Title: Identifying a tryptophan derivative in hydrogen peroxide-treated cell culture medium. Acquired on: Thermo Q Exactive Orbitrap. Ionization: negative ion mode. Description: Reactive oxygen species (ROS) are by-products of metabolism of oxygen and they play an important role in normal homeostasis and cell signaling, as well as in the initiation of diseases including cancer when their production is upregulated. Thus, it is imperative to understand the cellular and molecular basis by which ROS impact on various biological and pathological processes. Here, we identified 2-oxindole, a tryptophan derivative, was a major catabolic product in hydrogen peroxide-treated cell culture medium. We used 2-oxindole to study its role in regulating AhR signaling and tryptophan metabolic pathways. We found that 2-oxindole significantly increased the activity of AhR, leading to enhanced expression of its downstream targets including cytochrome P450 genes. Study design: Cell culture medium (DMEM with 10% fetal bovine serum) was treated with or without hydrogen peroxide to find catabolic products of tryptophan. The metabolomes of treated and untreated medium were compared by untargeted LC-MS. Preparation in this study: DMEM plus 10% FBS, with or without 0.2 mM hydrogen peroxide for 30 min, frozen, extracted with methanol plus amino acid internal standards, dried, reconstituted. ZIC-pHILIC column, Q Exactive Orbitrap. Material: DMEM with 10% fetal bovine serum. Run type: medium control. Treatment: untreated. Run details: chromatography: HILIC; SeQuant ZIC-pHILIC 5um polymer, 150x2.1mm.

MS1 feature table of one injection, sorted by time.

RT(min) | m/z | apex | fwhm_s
10.64 | 160.8412 | 7.1e4 | 13
10.64 | 286.0726 | 6.8e4 | 15
10.64 | 204.0330 | 6.4e4 | 9
10.64 | 216.9725 | 5.8e4 | 8
10.64 | 242.0126 | 5.2e4 | 9
10.64 | 383.1007 | 5.1e4 | 9
10.64 | 607.1350 | 5.0e4 | 11
10.64 | 131.0703 | 4.5e4 | 57
10.64 | 317.1118 | 4.5e4 | 9
10.64 | 167.0106 | 4.2e4 | 13
10.64 | 140.0707 | 4.0e4 | 25
10.64 | 174.9851 | 4.0e4 | 19
10.64 | 158.0813 | 3.5e4 | 22
10.64 | 293.9793 | 3.4e4 | 8
10.64 | 250.0930 | 3.1e4 | 9
10.64 | 113.0597 | 3.0e4 | 29
10.64 | 89.0083 | 3.0e4 | 27
10.64 | 156.0656 | 3.0e4 | 37
10.64 | 461.7680 | 2.8e4 | 11
10.64 | 905.0617 | 2.7e4 | 18
10.64 | 274.1774 | 2.7e4 | 9
10.64 | 307.1148 | 2.5e4 | 8
10.64 | 185.0812 | 2.4e4 | 29
10.64 | 307.0339 | 2.4e4 | 8
10.67 | 156.0237 | 1.5e5 | 11
10.67 | 367.1056 | 1.4e5 | 12
10.67 | 344.0885 | 1.3e5 | 11
10.67 | 124.9999 | 1.3e5 | 18
10.67 | 142.0500 | 1.0e5 | 20
10.67 | 165.0396 | 9.5e4 | 15
10.67 | 100.9700 | 7.5e4 | 28
10.67 | 188.0688 | 7.4e4 | 11
10.67 | 277.0502 | 7.4e4 | 16
10.67 | 152.8711 | 7.4e4 | 10
10.67 | 137.0234 | 7.4e4 | 24
10.67 | 320.0390 | 7.3e4 | 10
10.67 | 162.8382 | 7.1e4 | 11
10.67 | 108.9364 | 6.2e4 | 44
10.67 | 346.0856 | 5.8e4 | 10
10.67 | 322.0492 | 5.4e4 | 13
10.67 | 136.8608 | 5.4e4 | 14
10.67 | 80.9157 | 5.0e4 | 45
10.67 | 229.0251 | 4.5e4 | 29
10.67 | 396.0462 | 4.5e4 | 10
10.67 | 302.1012 | 4.4e4 | 14
10.67 | 806.2806 | 4.4e4 | 9
10.67 | 173.0810 | 3.9e4 | 18
10.67 | 609.1326 | 3.6e4 | 7
10.67 | 117.0546 | 3.5e4 | 49
10.67 | 171.0459 | 3.5e4 | 13
10.67 | 110.9334 | 2.7e4 | 42
10.67 | 353.5461 | 2.4e4 | 20
10.67 | 226.2689 | 2.4e4 | 13
10.67 | 72.8089 | 2.4e4 | 7
10.67 | 354.0252 | 2.4e4 | 9
10.69 | 174.8264 | 2.0e5 | 15
10.69 | 214.9740 | 1.4e5 | 13
10.69 | 152.9949 | 1.1e5 | 14
10.69 | 78.9579 | 8.6e4 | 13
10.69 | 241.0718 | 8.1e4 | 10
10.69 | 167.8359 | 8.0e4 | 10
10.69 | 258.9822 | 7.6e4 | 17
10.69 | 169.8328 | 6.7e4 | 8
10.69 | 157.0496 | 6.6e4 | 19
10.69 | 224.0351 | 6.3e4 | 10
10.69 | 322.0951 | 4.7e4 | 6
10.69 | 366.1089 | 4.4e4 | 13
10.69 | 78.9178 | 4.3e4 | 41
10.69 | 305.0450 | 4.1e4 | 14
10.69 | 171.1018 | 4.0e4 | 78
10.69 | 154.8681 | 4.0e4 | 11
10.69 | 187.0968 | 4.0e4 | 14
10.69 | 699.0799 | 3.8e4 | 6
10.69 | 176.0557 | 3.6e4 | 6
10.69 | 700.0758 | 3.6e4 | 10
10.69 | 428.1096 | 3.4e4 | 10
10.69 | 472.1363 | 2.8e4 | 11
10.69 | 168.0351 | 2.6e4 | 8
10.72 | 134.8650 | 2.2e5 | 14
10.72 | 245.0949 | 1.6e5 | 8
10.72 | 220.0280 | 1.5e5 | 8
10.72 | 166.0380 | 1.0e5 | 10
10.72 | 74.9608 | 9.5e4 | 10
10.72 | 181.0263 | 8.0e4 | 14
10.72 | 127.0390 | 7.1e4 | 55
10.72 | 260.9802 | 7.1e4 | 17
10.72 | 175.0605 | 5.6e4 | 23
10.72 | 216.9705 | 5.4e4 | 19
10.72 | 237.1243 | 4.4e4 | 34
10.72 | 305.1038 | 4.3e4 | 10
10.72 | 244.0984 | 4.1e4 | 8
10.72 | 317.9942 | 3.8e4 | 13
10.72 | 88.0029 | 3.5e4 | 18
10.72 | 202.0172 | 3.5e4 | 6
10.72 | 138.8591 | 3.2e4 | 19
10.72 | 165.6059 | 2.9e4 | 10
10.72 | 290.4015 | 2.8e4 | 8
10.72 | 228.9647 | 2.7e4 | 11
10.72 | 116.0423 | 2.7e4 | 44
10.72 | 698.0801 | 2.6e4 | 10
10.72 | 540.0551 | 2.5e4 | 17
10.72 | 175.9962 | 2.4e4 | 8
10.72 | 130.0581 | 2.4e4 | 37
10.74 | 118.0728 | 2.1e5 | 13
10.74 | 136.8622 | 1.9e5 | 16
10.74 | 306.1003 | 1.7e5 | 10
10.74 | 197.8073 | 1.6e5 | 13
10.74 | 195.8102 | 1.1e5 | 11
10.74 | 199.8043 | 9.3e4 | 8
10.74 | 72.0079 | 7.0e4 | 14
10.74 | 119.0469 | 6.0e4 | 13
10.74 | 129.0910 | 5.0e4 | 68
10.74 | 203.0798 | 4.6e4 | 13
10.74 | 127.0138 | 4.1e4 | 34
10.74 | 76.9578 | 3.2e4 | 16
10.74 | 282.0920 | 3.2e4 | 8
10.74 | 231.0983 | 3.1e4 | 16
10.74 | 191.9739 | 3.1e4 | 9
10.74 | 436.1594 | 2.9e4 | 14
10.74 | 185.1539 | 2.7e4 | 91
10.74 | 228.0640 | 2.6e4 | 13
10.74 | 72.9920 | 2.4e4 | 51
10.77 | 176.0088 | 1.7e5 | 12
10.77 | 118.0262 | 1.5e5 | 9
10.77 | 80.9641 | 1.4e5 | 47
10.77 | 375.1542 | 1.3e5 | 11
10.77 | 136.8907 | 8.8e4 | 8
10.77 | 215.0879 | 8.5e4 | 9
10.77 | 662.1041 | 8.4e4 | 11
10.77 | 663.1009 | 7.8e4 | 13
10.77 | 664.0976 | 5.9e4 | 8
10.77 | 178.0058 | 5.8e4 | 14
10.77 | 387.1655 | 5.4e4 | 10
10.77 | 192.9876 | 5.2e4 | 13
10.77 | 218.0665 | 3.9e4 | 12
10.77 | 227.2014 | 3.3e4 | 30
10.77 | 135.8938 | 2.9e4 | 13
10.77 | 237.1089 | 2.8e4 | 6
10.77 | 256.2362 | 2.7e4 | 70
10.77 | 112.0506 | 2.3e4 | 14
10.80 | 115.0754 | 1.1e5 | 194
10.80 | 257.9106 | 1.1e5 | 9
10.80 | 131.0452 | 9.2e4 | 17
10.80 | 158.0300 | 8.4e4 | 11
10.80 | 171.1382 | 8.2e4 | 52
10.80 | 91.0389 | 7.4e4 | 11
10.80 | 219.0636 | 5.9e4 | 12
10.80 | 215.9406 | 4.4e4 | 9
10.80 | 155.0704 | 4.2e4 | 54
10.80 | 140.0319 | 3.2e4 | 11
10.80 | 122.0570 | 3.2e4 | 15
10.80 | 258.9251 | 2.7e4 | 7
10.80 | 334.9996 | 2.3e4 | 6
10.82 | 82.9530 | 2.0e5 | 20
10.82 | 259.0910 | 1.4e5 | 9
10.82 | 158.0426 | 9.9e4 | 11
10.82 | 174.0077 | 8.0e4 | 11
10.82 | 84.9501 | 6.9e4 | 22
10.82 | 188.0202 | 3.8e4 | 9
10.82 | 202.0327 | 3.1e4 | 11
10.85 | 116.0706 | 1.3e5 | 34
10.85 | 303.1250 | 6.5e4 | 12
10.85 | 271.1025 | 6.2e4 | 7
10.85 | 270.0653 | 3.7e4 | 14
10.85 | 293.0156 | 2.4e4 | 9
10.87 | 165.0577 | 6.3e4 | 6
10.87 | 94.9967 | 5.7e4 | 9
10.87 | 152.0432 | 5.7e4 | 11
10.87 | 200.0534 | 3.8e4 | 10
10.87 | 310.1257 | 3.3e4 | 11
10.87 | 114.0550 | 3.2e4 | 38
10.89 | 235.9533 | 9.8e4 | 13
10.89 | 286.9121 | 9.0e4 | 16
10.89 | 232.9245 | 6.3e4 | 14
10.89 | 164.0708 | 2.5e4 | 72
10.92 | 376.1020 | 5.2e4 | 13
10.92 | 173.0446 | 4.0e4 | 28
10.92 | 194.9393 | 3.4e4 | 10
10.92 | 295.1024 | 2.6e4 | 9
10.95 | 176.0434 | 1.1e5 | 11
10.95 | 154.9465 | 9.7e4 | 13
10.95 | 241.0116 | 9.5e4 | 11
10.95 | 185.0547 | 8.1e4 | 11
10.95 | 165.0564 | 7.2e4 | 11
10.95 | 173.9568 | 6.1e4 | 13
10.95 | 328.0276 | 6.0e4 | 11
10.95 | 116.9275 | 5.7e4 | 16
10.95 | 137.0346 | 4.4e4 | 47
10.95 | 153.0160 | 3.7e4 | 15
10.95 | 155.0584 | 3.7e4 | 14
10.95 | 174.9540 | 3.6e4 | 13
10.95 | 194.9053 | 3.1e4 | 17
10.95 | 156.9422 | 2.9e4 | 14
10.95 | 269.1008 | 2.6e4 | 9
10.95 | 268.1039 | 2.3e4 | 8
10.95 | 340.1253 | 2.3e4 | 6
10.97 | 141.0160 | 7.8e4 | 14
10.97 | 162.0755 | 4.4e4 | 14
10.97 | 93.0447 | 4.2e4 | 14
10.97 | 337.0390 | 4.0e4 | 10
10.97 | 110.0713 | 3.6e4 | 11
10.97 | 237.0744 | 2.9e4 | 15
10.97 | 90.0087 | 2.9e4 | 13
10.97 | 201.0374 | 2.8e4 | 11
10.99 | 334.1259 | 1.7e5 | 11
10.99 | 343.1370 | 1.2e5 | 10
10.99 | 162.0693 | 1.0e5 | 13
10.99 | 293.0104 | 4.9e4 | 21
10.99 | 270.0952 | 2.9e4 | 13
10.99 | 139.9836 | 2.5e4 | 10
11.01 | 236.0773 | 1.7e5 | 17
11.01 | 359.1199 | 1.4e5 | 8
11.01 | 119.0339 | 1.4e5 | 17
11.01 | 143.0340 | 1.4e5 | 18
11.01 | 74.9926 | 1.1e5 | 35
11.01 | 267.0852 | 1.0e5 | 11
11.01 | 351.0377 | 4.1e4 | 8
11.01 | 170.9961 | 4.0e4 | 44
11.01 | 350.0407 | 2.8e4 | 7
11.01 | 186.0513 | 2.7e4 | 11
11.01 | 141.0034 | 2.7e4 | 13
11.01 | 247.0394 | 2.7e4 | 14
11.01 | 198.0779 | 2.6e4 | 30
11.01 | 149.0445 | 2.6e4 | 16
11.03 | 361.0076 | 1.1e5 | 9
11.03 | 137.1035 | 3.4e4 | 93
11.03 | 249.0550 | 3.0e4 | 13
11.03 | 360.0110 | 2.8e4 | 10
11.03 | 508.1228 | 2.8e4 | 7
11.03 | 250.0520 | 2.7e4 | 13
11.03 | 509.1196 | 2.5e4 | 10
11.06 | 84.0080 | 1.9e5 | 60
11.06 | 367.1056 | 1.2e5 | 11
11.06 | 94.9625 | 6.5e4 | 33
11.06 | 288.0758 | 4.3e4 | 8
11.06 | 366.1092 | 3.6e4 | 8
11.06 | 304.0940 | 2.7e4 | 8
11.08 | 130.0863 | 1.7e5 | 229
11.08 | 114.9352 | 1.6e5 | 64
11.08 | 117.0186 | 1.6e5 | 8
11.08 | 91.0389 | 9.3e4 | 7
11.08 | 116.9335 | 9.2e4 | 209
11.08 | 76.6441 | 8.3e4 | 7
11.08 | 85.0284 | 6.3e4 | 28
11.08 | 95.9750 | 5.1e4 | 8
11.08 | 147.0290 | 5.0e4 | 25
11.08 | 383.1006 | 3.4e4 | 9
11.08 | 214.8323 | 3.2e4 | 52
11.08 | 345.0204 | 2.9e4 | 11
11.08 | 221.8001 | 2.9e4 | 27
11.08 | 122.9925 | 2.5e4 | 15
11.10 | 125.8981 | 1.6e5 | 79
11.10 | 92.0243 | 1.5e5 | 30
11.10 | 136.0506 | 1.1e5 | 14
11.10 | 309.0863 | 9.1e4 | 13
11.10 | 108.0192 | 6.3e4 | 7
11.10 | 637.1383 | 5.6e4 | 10
11.10 | 147.0666 | 5.4e4 | 12
11.10 | 143.0452 | 5.1e4 | 12
11.10 | 172.0616 | 4.4e4 | 26
11.10 | 635.1439 | 2.9e4 | 7
11.10 | 122.0844 | 2.8e4 | 66
11.13 | 368.9873 | 2.1e5 | 14
11.13 | 615.1556 | 2.0e5 | 9
11.13 | 367.9902 | 1.7e5 | 14
11.13 | 370.9839 | 1.4e5 | 12
11.13 | 613.1619 | 1.1e5 | 9
11.13 | 369.9867 | 9.5e4 | 12
11.13 | 636.1410 | 5.8e4 | 12
11.13 | 80.0107 | 4.8e4 | 95
11.13 | 288.0659 | 3.6e4 | 17
11.13 | 160.0065 | 3.4e4 | 12
11.13 | 254.0781 | 3.0e4 | 11
11.13 | 161.0558 | 2.9e4 | 17
11.13 | 127.5413 | 2.5e4 | 7
11.13 | 344.0236 | 2.5e4 | 17
11.13 | 183.9891 | 2.3e4 | 8
11.15 | 307.1728 | 1.8e5 | 7
11.15 | 108.0114 | 1.7e5 | 11
11.15 | 306.9749 | 1.6e5 | 13
11.15 | 306.1751 | 1.3e5 | 7
11.15 | 372.9831 | 8.2e4 | 12
11.15 | 371.9863 | 8.1e4 | 14
11.15 | 153.5306 | 7.6e4 | 12
11.15 | 305.9767 | 6.7e4 | 8
11.15 | 289.0630 | 4.8e4 | 12
11.15 | 146.0238 | 4.5e4 | 48
11.15 | 304.0712 | 4.1e4 | 11
11.15 | 229.0957 | 4.1e4 | 11
11.15 | 114.9368 | 3.8e4 | 19
11.15 | 154.0301 | 3.7e4 | 9
11.15 | 255.0752 | 3.6e4 | 14
11.15 | 177.0331 | 3.4e4 | 14
11.15 | 146.3864 | 3.1e4 | 9
11.15 | 145.7305 | 3.0e4 | 11
11.15 | 308.1688 | 2.5e4 | 11
11.15 | 905.0751 | 2.4e4 | 15
11.18 | 320.0240 | 5.5e4 | 18
11.18 | 93.0178 | 5.0e4 | 45
11.18 | 149.0742 | 4.7e4 | 14
11.18 | 299.0248 | 3.5e4 | 14
11.18 | 184.0140 | 3.4e4 | 13
11.18 | 202.0728 | 3.3e4 | 32
11.18 | 97.0396 | 2.9e4 | 54
11.18 | 377.0023 | 2.8e4 | 11
11.18 | 85.0414 | 2.6e4 | 10
11.18 | 108.0386 | 2.4e4 | 17
11.18 | 108.0556 | 2.4e4 | 24
11.21 | 307.1703 | 1.6e5 | 15
11.21 | 293.1252 | 1.3e5 | 10
11.21 | 315.1069 | 1.2e5 | 11
11.21 | 306.1727 | 1.1e5 | 15
11.21 | 202.0158 | 9.5e4 | 13
11.21 | 79.9562 | 9.3e4 | 5
11.21 | 102.0680 | 8.6e4 | 13
11.21 | 230.0408 | 7.2e4 | 13
11.21 | 186.0381 | 6.1e4 | 13
11.21 | 126.0316 | 5.5e4 | 11
11.21 | 454.0706 | 5.2e4 | 13
11.21 | 286.0471 | 5.2e4 | 104
11.21 | 110.0366 | 5.0e4 | 10
11.21 | 132.0670 | 5.0e4 | 14
11.21 | 453.0734 | 3.7e4 | 10
11.21 | 162.0221 | 3.5e4 | 14
11.21 | 169.0114 | 2.6e4 | 14
11.21 | 225.9989 | 2.3e4 | 14
11.24 | 433.0852 | 2.1e5 | 11
11.24 | 123.9818 | 2.0e5 | 14
11.24 | 293.0557 | 1.4e5 | 10
11.24 | 127.0502 | 6.0e4 | 11
11.24 | 305.9824 | 5.2e4 | 10
11.24 | 436.1084 | 3.2e4 | 8
11.24 | 195.0292 | 2.8e4 | 11
11.24 | 220.1783 | 2.6e4 | 29
11.24 | 197.9747 | 2.4e4 | 8
11.24 | 331.0720 | 2.4e4 | 8
11.27 | 271.0041 | 2.2e5 | 10
11.27 | 79.9563 | 1.9e5 | 6
11.27 | 125.0057 | 1.7e5 | 11
11.27 | 297.9726 | 1.2e5 | 10
11.27 | 125.0034 | 1.1e5 | 11
11.27 | 94.9961 | 7.0e4 | 33
11.27 | 163.9990 | 6.7e4 | 10
11.27 | 167.9963 | 6.5e4 | 11
11.27 | 200.0557 | 6.3e4 | 14
11.27 | 146.1543 | 4.9e4 | 11
11.27 | 93.9719 | 2.7e4 | 11
11.27 | 146.0827 | 2.7e4 | 8
11.29 | 152.0013 | 1.0e5 | 11
11.29 | 91.0389 | 8.4e4 | 10
11.29 | 149.9855 | 7.8e4 | 11
11.29 | 316.0909 | 3.8e4 | 9
11.29 | 315.0943 | 3.7e4 | 9
11.29 | 341.1089 | 3.4e4 | 13
11.29 | 628.5183 | 2.4e4 | 14
11.32 | 272.0577 | 1.1e5 | 7
11.32 | 294.0396 | 9.1e4 | 8
11.32 | 201.0528 | 8.4e4 | 16
11.32 | 293.0427 | 7.2e4 | 8
11.34 | 145.0610 | 2.0e5 | 6
11.34 | 305.1122 | 1.4e5 | 9
11.34 | 304.1150 | 1.1e5 | 9
11.34 | 166.0170 | 6.7e4 | 13
11.34 | 271.0607 | 6.7e4 | 7
11.34 | 455.1242 | 4.4e4 | 6
11.34 | 160.0507 | 3.1e4 | 9
11.34 | 187.0617 | 2.6e4 | 11
11.37 | 317.0750 | 1.0e5 | 8
11.37 | 490.1402 | 8.6e4 | 16
11.37 | 294.0962 | 8.0e4 | 10
11.37 | 106.0683 | 7.2e4 | 13
11.37 | 187.0221 | 6.2e4 | 13
11.37 | 202.0027 | 5.6e4 | 13
11.37 | 295.0932 | 5.1e4 | 10
11.37 | 293.0993 | 4.1e4 | 6
11.37 | 193.0346 | 3.7e4 | 14
11.37 | 454.1270 | 3.6e4 | 6
11.37 | 102.0362 | 2.9e4 | 15
11.37 | 189.0397 | 2.6e4 | 37
11.39 | 107.0654 | 1.5e5 | 15
11.39 | 477.1625 | 1.4e5 | 10
11.39 | 316.0781 | 1.3e5 | 11
11.39 | 134.0481 | 1.3e5 | 11
11.39 | 315.0812 | 7.3e4 | 8
11.39 | 476.1657 | 5.3e4 | 6
11.39 | 294.0515 | 4.5e4 | 12
11.39 | 469.1268 | 4.4e4 | 12
11.39 | 248.0904 | 4.4e4 | 10
11.39 | 186.0250 | 4.2e4 | 15
11.39 | 136.8621 | 3.7e4 | 25
11.39 | 184.9980 | 3.4e4 | 11
11.42 | 132.0557 | 2.1e5 | 27
11.42 | 133.0510 | 1.9e5 | 13
11.42 | 145.0511 | 1.8e5 | 10
11.42 | 163.0616 | 1.4e5 | 10
11.42 | 120.0556 | 1.3e5 | 6
11.42 | 122.0349 | 1.2e5 | 6
11.42 | 186.0777 | 1.1e5 | 6
11.42 | 157.0511 | 1.1e5 | 13
11.42 | 335.1259 | 1.0e5 | 12
